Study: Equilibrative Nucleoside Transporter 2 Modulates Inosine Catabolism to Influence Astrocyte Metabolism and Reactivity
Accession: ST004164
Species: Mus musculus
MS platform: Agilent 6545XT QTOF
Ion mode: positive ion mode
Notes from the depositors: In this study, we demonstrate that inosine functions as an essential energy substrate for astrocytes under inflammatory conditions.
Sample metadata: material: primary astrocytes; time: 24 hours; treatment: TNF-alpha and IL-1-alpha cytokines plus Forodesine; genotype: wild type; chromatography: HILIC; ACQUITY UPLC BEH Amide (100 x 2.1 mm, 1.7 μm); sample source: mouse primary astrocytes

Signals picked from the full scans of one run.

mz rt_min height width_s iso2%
101.060 10.29 3.7e2 2 -
182.081 10.29 3.9e2 78 -
195.138 10.29 3.0e2 5 -
281.048 10.31 7.7e2 177 -
436.089 10.31 2.6e2 7 -
109.064 10.32 4.2e2 5 -
138.951 10.32 4.0e2 81 -
436.111 10.33 3.3e2 4 -
195.122 10.33 3.1e2 5 -
251.981 10.33 2.6e2 3 -
123.055 10.34 3.4e2 4 -
111.080 10.34 6.8e2 12 -
152.070 10.34 3.4e2 11 -
430.160 10.34 3.3e2 14 -
154.085 10.34 3.0e2 5 -
137.097 10.35 4.3e2 14 -
203.222 10.35 3.6e2 27 -
170.117 10.36 2.7e2 3 -
359.123 10.37 6.7e2 182 -
101.060 10.37 4.0e2 15 -
235.060 10.38 6.2e2 163 -
115.076 10.38 4.1e2 25 -
136.062 10.39 3.0e2 4 -
121.040 10.40 3.4e2 11 -
183.102 10.41 3.0e2 8 -
195.138 10.42 3.2e2 12 -
112.076 10.43 3.6e2 16 -
320.873 10.43 2.6e2 3 -
288.087 10.44 2.6e2 4 -
119.087 10.45 3.2e2 3 -
166.086 10.46 3.1e2 5 -
78.985 10.48 1.1e3 204 -
436.112 10.48 2.8e2 6 -
436.089 10.48 2.7e2 11 -
55.054 10.48 3.4e2 11 -
168.102 10.48 2.3e2 3 -
116.071 10.49 3.5e2 26 -
438.099 10.49 2.8e2 7 -
79.054 10.52 4.5e2 53 -
122.096 10.53 4.9e2 89 -
94.065 10.53 3.3e2 5 -
121.040 10.55 3.1e2 6 -
619.180 10.55 2.4e2 4 -
212.095 10.56 5.7e2 205 -
115.076 10.56 3.5e2 6 -
107.086 10.57 3.2e2 4 -
84.045 10.58 4.7e2 129 -
137.097 10.58 3.6e2 13 -
427.376 10.58 3.3e2 8 -
152.070 10.58 3.0e2 3 -
109.064 10.58 5.5e2 2 -
111.044 10.59 2.8e2 9 -
116.071 10.61 3.1e2 9 -
391.284 10.61 2.2e2 5 -
98.975 10.63 3.1e2 4 -
337.141 10.63 3.4e2 19 -
165.054 10.63 2.6e2 4 -
107.086 10.64 4.1e2 19 -
202.105 10.64 2.8e2 5 -
211.133 10.64 2.4e2 4 -
436.112 10.65 3.2e2 8 -
123.055 10.65 3.2e2 6 -
119.087 10.66 3.5e2 21 -
112.076 10.67 3.6e2 4 -
109.064 10.68 5.5e2 17 -
124.076 10.68 4.3e2 60 -
375.097 10.68 2.2e2 4 -
251.982 10.69 3.5e2 8 -
195.122 10.69 3.4e2 23 -
195.138 10.70 3.0e2 10 -
129.102 10.72 3.4e2 19 -
111.044 10.74 3.3e2 6 -
108.044 10.75 4.1e2 54 -
165.054 10.75 3.4e2 5 -
447.343 10.77 4.4e2 90 -
98.975 10.78 3.4e2 8 -
137.096 10.78 3.5e2 2 -
125.071 10.79 3.3e2 12 -
194.117 10.80 1.0e3 259 -
77.038 10.81 6.8e2 364 -
436.089 10.81 3.5e2 15 -
619.180 10.81 2.8e2 11 -
244.932 10.81 2.5e2 4 -
427.376 10.83 2.6e2 9 -
142.122 10.83 2.5e2 4 -
108.080 10.85 3.2e2 3 -
436.111 10.86 3.8e2 26 -
116.071 10.86 3.0e2 9 -
111.044 10.86 2.9e2 5 -
198.196 10.88 3.6e2 9 -
251.982 10.88 2.9e2 16 -
202.105 10.88 2.8e2 9 -
121.064 10.88 3.6e2 5 -
183.102 10.89 2.9e2 5 -
115.076 10.90 4.1e2 8 -
430.161 10.91 3.0e2 9 -
391.284 10.91 2.7e2 9 -
79.054 10.92 4.3e2 24 -
125.071 10.92 3.0e2 4 -
223.044 10.93 3.7e2 21 -
